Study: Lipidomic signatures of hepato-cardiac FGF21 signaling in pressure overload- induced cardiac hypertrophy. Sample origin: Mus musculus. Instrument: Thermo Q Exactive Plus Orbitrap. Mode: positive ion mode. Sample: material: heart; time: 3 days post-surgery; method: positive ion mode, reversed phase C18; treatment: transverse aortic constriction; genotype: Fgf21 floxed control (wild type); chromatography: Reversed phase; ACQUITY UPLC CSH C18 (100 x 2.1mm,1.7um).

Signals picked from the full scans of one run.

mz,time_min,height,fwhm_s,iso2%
885.6322,7.91,6.8e4,16,-
633.5233,7.93,5.6e5,11,-
801.0787,7.93,4.5e5,9,-
534.3888,7.93,4.4e5,9,-
274.2733,7.93,3.4e5,39,-
854.6361,7.93,2.9e5,13,-
818.5647,7.93,2.0e5,11,-
516.3311,7.93,1.2e5,30,-
813.5020,7.93,1.1e5,12,-
401.2938,7.93,9.6e4,11,-
334.1851,7.93,6.9e4,31,-
416.2997,7.93,6.5e4,51,-
167.1539,7.95,7.0e5,56,-
875.6622,7.95,4.9e5,11,20
814.5548,7.95,4.6e5,18,-
630.5083,7.95,3.1e5,8,-
334.3368,7.95,2.2e5,116,-
390.2757,7.95,1.1e5,9,-
401.0431,7.95,9.7e4,9,-
875.6431,7.95,8.1e4,9,-
318.3147,7.95,6.7e4,23,-
330.2631,7.95,6.6e4,34,-
330.2267,7.95,6.6e4,31,-
358.2216,7.95,6.3e4,33,-
304.1746,7.95,6.2e4,38,-
804.5531,7.97,1.3e6,11,-
718.5747,7.97,1.1e6,30,-
861.6462,7.97,1.0e6,11,15
838.5586,7.97,4.2e5,20,16
225.1309,7.97,2.3e5,68,-
736.5278,7.97,1.5e5,9,-
868.6536,7.97,1.3e5,17,-
524.8688,7.97,1.3e5,5,-
844.6183,7.97,1.2e5,12,-
699.4898,7.97,9.6e4,18,-
694.4964,7.97,7.1e4,28,-
267.1584,7.97,7.1e4,49,-
535.3922,7.97,6.8e4,10,-
617.5497,7.97,6.7e4,8,-
832.4597,7.97,6.4e4,7,-
432.2372,7.97,6.3e4,29,-
194.1172,7.99,5.5e5,51,-
812.4973,7.99,2.2e5,12,-
502.3153,7.99,1.9e5,30,-
855.6419,7.99,1.5e5,13,-
302.3045,7.99,9.8e4,57,-
320.2059,7.99,9.2e4,54,-
446.3104,7.99,8.2e4,33,-
270.3148,7.99,8.1e4,66,-
830.4617,7.99,7.0e4,15,-
492.4038,7.99,6.3e4,16,-
476.3058,7.99,6.2e4,29,-
740.6034,8.01,5.5e5,10,-
1209.7824,8.01,1.6e5,9,-
290.2681,8.01,1.1e5,55,-
570.4568,8.01,1.1e5,69,-
376.2321,8.01,1.0e5,26,-
432.2794,8.01,1.0e5,61,-
362.2163,8.01,8.5e4,44,-
162.1274,8.01,8.2e4,30,-
524.6180,8.01,8.0e4,12,-
840.6208,8.01,7.8e4,21,-
203.2227,8.01,7.3e4,32,-
448.2896,8.01,6.9e4,24,-
164.1431,8.02,4.2e5,47,-
438.3780,8.02,1.5e5,68,-
831.4599,8.02,1.2e5,16,-
864.6204,8.02,9.8e4,21,-
880.6537,8.02,9.5e4,12,-
818.5066,8.02,8.2e4,17,-
699.1563,8.02,8.1e4,21,-
378.2478,8.02,7.6e4,29,-
420.2949,8.02,7.4e4,29,-
425.4900,8.02,6.5e4,29,-
175.1226,8.04,1.2e5,67,-
230.2473,8.04,1.0e5,52,-
496.4200,8.04,8.7e4,34,-
402.2841,8.04,8.7e4,34,-
389.3961,8.05,1.2e5,57,-
176.1278,8.05,9.6e4,68,-
406.2791,8.05,8.9e4,44,-
430.3883,8.05,7.3e4,35,-
460.3260,8.05,6.6e4,22,-
316.2110,8.05,6.5e4,30,-
591.5342,8.07,3.6e5,13,-
368.4242,8.07,2.4e5,70,-
780.5746,8.07,1.5e5,12,-
844.5818,8.07,1.3e5,10,-
828.5510,8.07,1.3e5,18,-
392.2634,8.07,8.0e4,25,-
462.3053,8.07,7.7e4,26,-
258.2785,8.07,7.4e4,35,-
358.2579,8.07,7.2e4,29,-
344.2270,8.08,2.1e5,65,-
474.2840,8.08,1.1e5,56,-
388.2684,8.08,1.1e5,34,-
840.5863,8.08,6.9e4,10,-
763.5477,8.08,6.6e4,16,-
346.2215,8.10,1.2e5,31,-
318.1903,8.10,1.1e5,50,-
